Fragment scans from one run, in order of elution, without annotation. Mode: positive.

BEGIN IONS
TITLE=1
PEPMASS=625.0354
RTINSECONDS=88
204.9708 22
267.9399 24
289.9465 32
291.9378 30
331.9507 23
333.9455 20
349.9632 21
351.9618 24
393.9725 61
413.9780 37
415.9763 31
455.9867 45
457.9867 32
475.9958 66
477.9883 74
478.9933 24
540.0055 153
541.0065 35
558.0120 84
621.9360 28
622.0274 999
623.0317 392
END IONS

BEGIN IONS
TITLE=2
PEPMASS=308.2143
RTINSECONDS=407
118.9996 28
120.0000 61
120.9921 40
121.0129 253
122.0155 43
123.0084 43
137.0102 117
138.0024 38
139.0266 60
139.9839 51
152.9471 41
153.0036 92
154.0047 66
154.9854 29
155.0192 457
156.0189 108
156.9981 181
157.9917 42
159.0104 43
171.0145 999
172.0116 210
173.0123 69
189.0252 38
190.9998 33
203.1725 43
212.8684 38
221.1032 43
223.1176 26
237.8820 40
239.1183 101
289.1163 38
END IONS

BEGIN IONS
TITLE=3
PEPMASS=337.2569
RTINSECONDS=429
109.0997 55
110.0976 63
111.0796 62
127.0396 53
132.0555 47
137.0924 62
142.8850 56
150.0901 37
152.1068 72
178.1276 37
195.0886 209
195.1157 50
224.1282 999
225.1301 256
226.1288 56
236.8510 49
236.8786 50
255.9980 52
335.3104 46
337.2595 146
END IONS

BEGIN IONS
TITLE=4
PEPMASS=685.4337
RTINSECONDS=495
137.0658 58
189.0135 62
202.9000 62
222.1488 66
268.2719 69
285.9353 73
297.1290 37
365.1672 56
440.9585 64
441.2345 75
497.2733 43
608.3910 39
609.3801 62
685.4370 999
END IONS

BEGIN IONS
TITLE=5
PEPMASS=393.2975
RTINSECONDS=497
80.9467 55
107.0696 59
121.0287 120
121.0933 65
149.0235 999
150.0247 147
151.0284 65
152.9496 65
167.0309 42
END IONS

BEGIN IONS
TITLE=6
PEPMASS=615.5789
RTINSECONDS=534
83.0859 99
127.1137 126
172.1196 82
181.0833 85
208.8920 115
209.0731 57
239.1182 140
240.9292 99
267.1119 85
293.1323 74
320.8684 88
341.1534 90
353.1555 71
370.1770 90
371.2352 90
427.2064 96
442.2408 63
503.3672 68
557.2893 96
559.4351 96
612.4161 77
612.6262 93
613.3367 71
615.5780 999
END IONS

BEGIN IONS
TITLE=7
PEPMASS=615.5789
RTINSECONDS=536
108.9927 67
123.0425 65
124.1162 70
147.1028 67
172.0908 70
175.0318 67
186.0335 67
209.0790 72
211.0978 70
213.0193 74
220.1112 85
223.0963 46
235.0797 72
292.1715 67
311.0941 54
348.0907 78
376.1819 67
401.1920 65
457.1921 67
573.3629 54
613.3931 65
613.5765 76
615.5790 999
END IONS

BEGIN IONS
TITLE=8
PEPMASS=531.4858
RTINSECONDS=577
109.1032 77
111.0505 83
121.1023 74
125.0724 68
147.0381 68
149.0517 68
165.1203 74
174.8295 72
193.0805 144
195.1154 70
195.9768 74
211.0973 70
263.0952 72
280.9739 81
286.0876 70
305.0698 72
529.3649 99
529.4406 47
529.5324 70
531.4855 999
END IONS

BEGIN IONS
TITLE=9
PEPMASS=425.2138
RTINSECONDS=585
101.0636 340
124.0874 340
149.0124 340
152.0863 330
163.0002 480
169.0480 360
172.1654 370
181.0809 420
183.0619 320
189.0221 320
195.0997 340
200.1994 999
218.1275 420
224.1061 300
228.2253 300
229.2296 280
251.0879 220
255.1163 370
256.2654 540
267.1303 300
281.1335 330
284.2966 450
285.2993 340
297.1249 330
315.1201 290
367.2116 240
423.2368 330
425.2104 370
END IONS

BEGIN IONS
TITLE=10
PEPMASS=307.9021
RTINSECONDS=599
138.8800 44
143.8594 102
144.8603 48
154.8767 41
161.8702 118
172.8618 624
173.8631 93
174.8648 49
179.8807 116
180.8877 75
190.8738 385
191.8747 80
192.8539 43
197.8906 124
198.8967 70
200.8754 40
201.8648 46
202.8760 74
204.8484 53
208.8847 345
215.9019 286
217.8830 51
217.9004 42
218.8684 92
220.8845 46
224.8639 41
226.8947 999
227.8934 215
235.9147 51
236.8822 99
244.9028 52
246.8651 50
254.8876 87
264.8754 66
269.8750 42
282.8818 79
END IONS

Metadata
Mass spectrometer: maXis
Study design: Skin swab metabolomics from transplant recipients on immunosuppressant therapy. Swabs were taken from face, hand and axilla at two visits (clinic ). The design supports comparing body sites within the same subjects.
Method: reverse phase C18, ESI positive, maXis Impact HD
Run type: blank
Data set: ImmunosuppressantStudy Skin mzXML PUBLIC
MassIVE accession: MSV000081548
